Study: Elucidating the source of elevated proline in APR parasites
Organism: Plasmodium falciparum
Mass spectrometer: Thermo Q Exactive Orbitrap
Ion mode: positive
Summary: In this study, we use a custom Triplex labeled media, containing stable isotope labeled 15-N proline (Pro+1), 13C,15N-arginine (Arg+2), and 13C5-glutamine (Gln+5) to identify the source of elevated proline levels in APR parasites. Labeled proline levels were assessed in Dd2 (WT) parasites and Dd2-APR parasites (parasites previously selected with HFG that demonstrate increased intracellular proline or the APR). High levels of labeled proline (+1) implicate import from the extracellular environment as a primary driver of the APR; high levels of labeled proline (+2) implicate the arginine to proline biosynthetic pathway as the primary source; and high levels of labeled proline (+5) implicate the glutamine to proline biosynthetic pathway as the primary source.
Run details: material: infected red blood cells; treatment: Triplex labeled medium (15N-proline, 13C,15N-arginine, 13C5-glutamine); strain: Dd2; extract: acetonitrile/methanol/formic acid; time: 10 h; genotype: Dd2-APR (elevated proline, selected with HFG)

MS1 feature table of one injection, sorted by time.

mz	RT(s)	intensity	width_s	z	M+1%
430.230	607	1.9e5	4	1	19
123.055	608	8.4e5	29	-	-
215.619	608	3.4e5	4	2	23
250.178	608	2.8e5	45	-	-
118.086	609	2.0e5	34	-	-
84.960	609	3.4e5	16	-	-
266.148	610	2.2e5	4	1	11
214.172	610	1.6e5	2	1	11
77.038	610	4.0e5	26	-	-
214.008	611	1.6e5	3	-	-
400.149	611	8.6e5	6	1	9
401.140	612	2.0e5	6	-	-
250.094	612	6.5e5	6	-	-
298.097	612	4.5e5	7	1	12
239.149	613	1.9e5	342	-	-
136.062	613	1.6e5	9	-	-
88.076	613	2.3e5	1	-	-
142.948	614	5.3e5	2	-	-
230.158	615	2.5e5	6	-	-
144.982	616	3.8e5	25	1	7
214.171	617	1.6e5	2	-	-
188.116	617	2.8e5	4	-	-
262.907	617	2.2e5	66	-	-
142.948	617	5.3e5	8	-	-
125.986	618	9.8e5	1	-	-
113.107	618	3.5e5	7	1	8
164.930	620	6.6e5	67	-	-
220.106	622	1.0e6	5	1	11
236.080	622	4.1e5	5	1	10
142.948	624	5.6e5	3	-	-
214.008	624	1.6e5	5	-	-
214.124	627	1.7e5	2	1	16
214.101	628	1.7e5	1	-	-
214.056	628	1.8e5	6	-	-
214.172	629	1.6e5	10	1	11
100.087	629	1.6e5	4	-	-
284.172	630	8.6e5	4	1	13
296.066	630	3.0e5	4	-	-
104.107	630	9.6e5	4	1	6
234.182	631	4.9e5	3	1	11
247.213	632	4.4e5	3	1	12
112.112	632	3.7e5	1	-	-
233.197	632	1.6e5	3	-	-
142.948	632	4.8e5	4	-	-
77.038	632	4.2e5	21	1	10
72.081	632	3.4e5	1	-	-
214.056	632	1.9e5	2	-	-
214.101	633	1.6e5	6	-	-
77.038	633	4.5e5	4	-	-
214.124	633	1.7e5	4	-	-
146.183	634	5.0e5	1	-	-
125.986	635	1.1e6	22	-	-
176.128	635	3.2e5	6	-	-
124.087	636	4.8e5	43	1	7
113.109	636	4.8e5	11	-	-
84.081	636	3.5e5	11	-	-
145.312	636	1.9e5	9	-	-
73.078	636	1.5e5	8	-	-
123.055	637	6.0e5	9	-	-
145.310	637	2.0e5	9	-	-
169.144	637	1.9e5	7	-	-
100.102	637	1.6e5	7	-	-
168.147	637	1.2e6	7	1	8
75.092	637	4.3e5	13	-	-
129.122	637	2.0e5	2	-	-
129.176	637	2.0e5	5	-	-
146.172	638	7.1e5	10	-	-
146.121	638	7.6e5	3	-	-
230.118	638	3.2e5	7	-	-
129.124	638	2.1e5	5	-	-
142.004	638	1.7e5	130	-	-
112.114	639	2.1e5	4	-	-
288.922	639	1.9e5	115	-	-
146.177	639	1.8e5	8	-	-
146.185	639	9.0e5	2	1	7
146.170	639	7.1e5	5	-	-
347.229	639	1.9e5	5	-	-
214.123	639	1.7e5	6	-	-
100.086	639	1.6e5	8	-	-
100.049	639	1.6e5	3	-	-
146.159	640	5.3e5	5	-	-
114.092	640	2.0e5	145	-	-
214.057	640	1.7e5	3	-	-
100.065	640	1.6e5	3	-	-
146.147	640	8.4e5	1	-	-
214.172	640	1.7e5	13	-	-
160.181	641	5.3e5	5	1	8
146.213	641	5.7e5	1	-	-
77.038	641	4.7e5	12	-	-
214.009	641	1.7e5	5	-	-
130.142	641	1.1e6	2	-	-
146.146	642	6.5e5	2	-	-
100.102	642	1.6e5	3	-	-
146.119	643	6.6e5	1	-	-
118.086	643	1.9e5	43	-	-
146.212	643	6.1e5	5	1	8
125.986	644	1.0e6	4	-	-
146.118	644	5.6e5	1	-	-
146.211	644	5.3e5	1	1	9
146.184	644	5.2e5	2	-	-
146.159	644	3.8e5	4	-	-
214.123	644	1.7e5	5	-	-
125.986	644	1.0e6	3	-	-
146.147	645	4.9e5	4	-	-
214.055	645	1.5e5	6	-	-
146.185	645	4.5e5	2	-	-
146.172	645	3.8e5	8	-	-
214.172	645	1.7e5	3	-	-
146.173	646	1.8e5	6	-	-
146.119	646	5.3e5	1	-	-
146.148	648	3.6e5	2	-	-
146.160	648	3.2e5	6	-	-
236.168	648	2.2e5	4	2	26
214.172	648	1.6e5	2	-	-
146.161	649	3.4e5	2	-	-
146.185	650	4.1e5	4	-	-
214.124	650	1.5e5	7	-	-
125.986	650	1.0e6	13	-	-
146.146	650	3.9e5	1	-	-
147.171	650	2.0e5	10	-	-
146.159	651	3.2e5	11	-	-
146.212	652	3.7e5	3	-	-
146.147	652	3.3e5	1	-	-
146.174	652	1.6e5	1	-	-
146.172	652	2.7e5	7	-	-
214.007	652	1.7e5	2	-	-
72.081	653	7.1e5	5	-	-
321.701	653	6.1e5	5	2	33
84.081	653	1.8e5	12	1	9
77.038	654	4.3e5	5	-	-
142.004	654	1.6e5	32	-	-
195.123	654	1.8e5	331	-	-
142.948	654	4.8e5	13	-	-
146.146	654	3.3e5	1	-	-
146.119	654	3.6e5	1	-	-
146.213	655	2.7e5	1	-	-
214.172	655	1.8e5	2	-	-
142.948	656	5.0e5	1	-	-
146.184	656	2.9e5	4	-	-
146.146	657	2.5e5	3	-	-
146.119	658	3.2e5	2	-	-
214.101	658	1.7e5	8	-	-
214.009	658	1.7e5	1	1	6
146.172	658	2.8e5	8	-	-
142.948	658	5.2e5	8	-	-
146.213	658	2.9e5	1	-	-
146.185	659	2.5e5	1	-	-
146.159	659	1.9e5	7	-	-
72.081	660	5.2e5	2	-	-
123.056	661	3.5e5	2	-	-
146.212	661	2.7e5	3	-	-
146.147	661	2.1e5	1	-	-
100.102	662	1.6e5	5	-	-
146.146	662	2.5e5	2	-	-
146.210	662	1.8e5	1	-	-
146.160	663	1.6e5	5	-	-
146.120	663	2.3e5	4	-	-
72.081	663	5.0e5	3	-	-
130.136	663	4.4e5	14	-	-
146.119	664	2.6e5	2	-	-
484.277	664	3.5e5	6	-	-
146.185	664	2.0e5	3	-	-
142.948	666	5.2e5	4	-	-
146.213	666	2.4e5	3	-	-
146.172	666	1.7e5	4	-	-
214.101	666	1.5e5	3	-	-
100.102	666	1.6e5	1	-	-
214.172	666	1.6e5	2	-	-
146.147	667	2.0e5	2	-	-
125.986	667	9.7e5	8	-	-
146.212	668	2.3e5	1	-	-
72.081	668	4.3e5	3	-	-
298.188	668	2.4e5	6	1	16
146.146	669	2.1e5	3	-	-
214.010	670	1.7e5	6	-	-
129.102	671	4.8e5	7	1	7
125.986	671	9.4e5	7	-	-
146.185	671	1.8e5	3	-	-
214.124	672	1.7e5	6	1	20
72.081	672	3.9e5	3	-	-
214.172	672	1.7e5	4	-	-
214.007	675	1.7e5	1	-	-
146.212	675	1.6e5	7	-	-
107.070	676	2.4e5	210	-	-
214.124	676	1.6e5	6	-	-
146.119	676	1.6e5	1	-	-
141.959	677	1.6e5	45	-	-
214.010	677	1.6e5	2	-	-
130.087	678	6.8e5	6	-	-
214.007	678	1.7e5	5	-	-
124.087	678	3.7e5	37	-	-
214.079	678	1.6e5	30	-	-
72.081	679	3.2e5	3	1	5
112.112	679	1.1e6	2	-	-
125.986	679	9.4e5	8	-	-
146.119	679	1.6e5	3	-	-
142.948	680	4.8e5	8	-	-
214.647	682	2.6e5	5	2	27
72.081	682	3.2e5	2	-	-
214.057	682	1.6e5	3	-	-
